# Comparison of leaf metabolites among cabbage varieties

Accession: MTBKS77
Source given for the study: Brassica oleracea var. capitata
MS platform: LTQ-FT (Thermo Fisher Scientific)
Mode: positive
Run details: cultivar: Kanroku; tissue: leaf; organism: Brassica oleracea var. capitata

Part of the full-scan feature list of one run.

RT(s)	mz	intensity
616	230.990	1.6e4
616	599.057	1.2e4
616	308.000	9.2e3
616	437.960	8.2e3
616	438.967	7.1e3
618	906.428	1.8e4
620	801.307	1.1e4
620	171.076	7.4e3
622	379.038	3.8e4
622	249.206	1.9e4
622	235.182	1.9e4
622	907.430	1.0e4
624	224.185	7.1e3
624	143.117	6.0e3
628	551.853	1.4e4
633	811.900	4.8e3
637	540.946	2.5e4
637	324.207	1.0e4
639	470.356	1.2e4
639	376.046	1.1e4
639	143.118	5.9e3
639	223.532	5.4e3
639	540.595	4.9e3
642	381.035	1.7e4
642	195.087	9.5e3
644	171.075	1.6e4
644	224.185	1.2e4
644	182.081	6.3e3
644	380.041	5.2e3
646	294.263	9.9e3
646	1104.704	9.2e3
646	540.604	5.1e3
648	332.134	3.8e4
648	1123.677	1.4e4
648	332.132	1.2e4
648	332.126	8.1e3
648	753.066	6.0e3
650	308.000	9.4e3
650	223.528	7.8e3
650	819.413	6.3e3
652	249.206	1.9e4
652	259.088	9.9e3
655	266.232	3.0e4
655	171.077	1.2e4
655	182.081	1.0e4
657	207.159	5.2e3
659	818.412	1.6e4
659	469.339	6.8e3
659	811.440	6.3e3
663	1140.655	6.6e3
665	469.353	4.0e4
665	609.236	6.0e3
665	210.060	5.4e3
668	381.035	1.7e4
668	223.107	8.6e3
668	380.037	8.4e3
668	324.206	6.0e3
670	551.351	2.0e4
670	195.087	1.0e4
670	469.348	7.0e3
670	379.043	5.7e3
672	307.083	2.3e4
672	818.913	1.3e4
672	334.149	9.3e3
672	235.183	7.2e3
672	308.269	6.5e3
672	834.407	6.2e3
672	1119.645	5.9e3
674	470.357	2.1e4
674	198.185	9.2e3
676	1139.651	1.2e4
676	308.091	1.0e4
676	294.264	7.6e3
676	610.305	6.4e3
676	818.368	5.4e3
676	1102.620	5.2e3
678	307.083	2.3e4
678	224.185	1.1e4
678	613.159	1.1e4
678	268.061	7.2e3
678	282.279	4.9e3
681	236.184	2.5e4
681	223.107	9.6e3
683	198.185	1.1e4
683	324.207	8.1e3
683	143.118	5.8e3
685	182.080	1.2e4
685	1118.643	8.0e3
685	1140.654	6.6e3
685	614.204	5.4e3
688	380.038	6.4e3
692	381.035	1.3e4
692	810.436	1.1e4
695	540.612	3.7e4
695	249.206	1.7e4
695	810.953	9.7e3
695	324.207	7.2e3
695	282.279	5.4e3
697	1147.756	1.3e4
697	132.101	1.2e4
697	224.185	1.1e4
699	236.184	3.1e4
699	541.280	1.2e4
701	263.142	2.7e4
701	182.081	2.2e4
701	382.029	1.2e4
701	1104.703	1.0e4
701	1119.644	6.4e3
703	173.127	3.1e4
703	380.300	1.9e4
704	379.038	3.6e4
704	540.946	3.3e4
704	380.022	1.7e4
704	377.032	9.3e3
706	223.108	1.7e4
706	753.065	1.4e4
706	379.044	6.4e3
709	609.234	6.3e3
711	755.062	9.2e3
713	612.207	2.8e4
713	470.356	1.6e4
717	610.210	1.9e4
717	1147.755	1.1e4
717	182.081	1.0e4
719	379.038	3.9e4
724	380.300	4.1e4
724	132.101	2.7e4
726	132.101	4.1e4
726	811.375	1.8e4
726	380.036	1.4e4
728	263.144	1.8e4
729	263.138	4.1e4
731	319.149	4.4e4
731	378.026	4.4e4
732	313.119	3.5e4
732	182.079	2.8e4
732	223.104	2.3e4
732	182.080	2.3e4
735	235.182	2.1e4
735	810.939	1.1e4
739	236.184	3.8e4
739	469.352	1.9e4
739	664.229	1.6e4
740	540.612	3.1e4
740	249.206	1.3e4
742	266.232	2.6e4
742	1146.752	1.9e4
742	377.032	9.9e3
745	381.035	1.5e4
751	1232.789	4.3e4
751	132.101	2.2e4
753	1495.770	2.8e4
753	338.253	2.0e4
757	810.900	3.8e4
757	1233.793	3.1e4
758	610.210	2.7e4
758	753.066	1.5e4
761	612.207	3.6e4
761	381.035	1.7e4
764	294.263	7.1e3
764	755.062	6.7e3
766	470.356	2.0e4
766	308.000	7.5e3
766	308.269	7.0e3
768	391.284	1.2e4
768	811.440	6.4e3
768	610.305	6.1e3
772	195.087	1.1e4
772	1140.654	9.2e3
774	342.140	3.6e4
774	469.347	7.8e3
777	224.185	1.2e4
777	268.061	1.1e4
777	610.295	8.6e3
777	1118.765	5.6e3
779	236.184	3.5e4
779	781.260	3.4e4
779	798.287	2.8e4
779	249.206	1.9e4
781	379.043	6.5e3
781	143.118	6.5e3
785	274.006	1.1e4
785	294.263	9.3e3
785	380.039	7.9e3
785	207.159	5.1e3
787	224.185	1.3e4
787	324.207	8.6e3
787	811.902	8.0e3
787	308.000	7.6e3
792	382.029	1.8e4
792	224.011	5.9e3
795	381.035	1.5e4
795	173.128	1.4e4
795	325.139	1.2e4
797	519.182	4.9e4
797	274.006	1.2e4
799	810.436	1.3e4
799	308.269	9.1e3
799	195.088	7.3e3
801	324.206	8.4e3
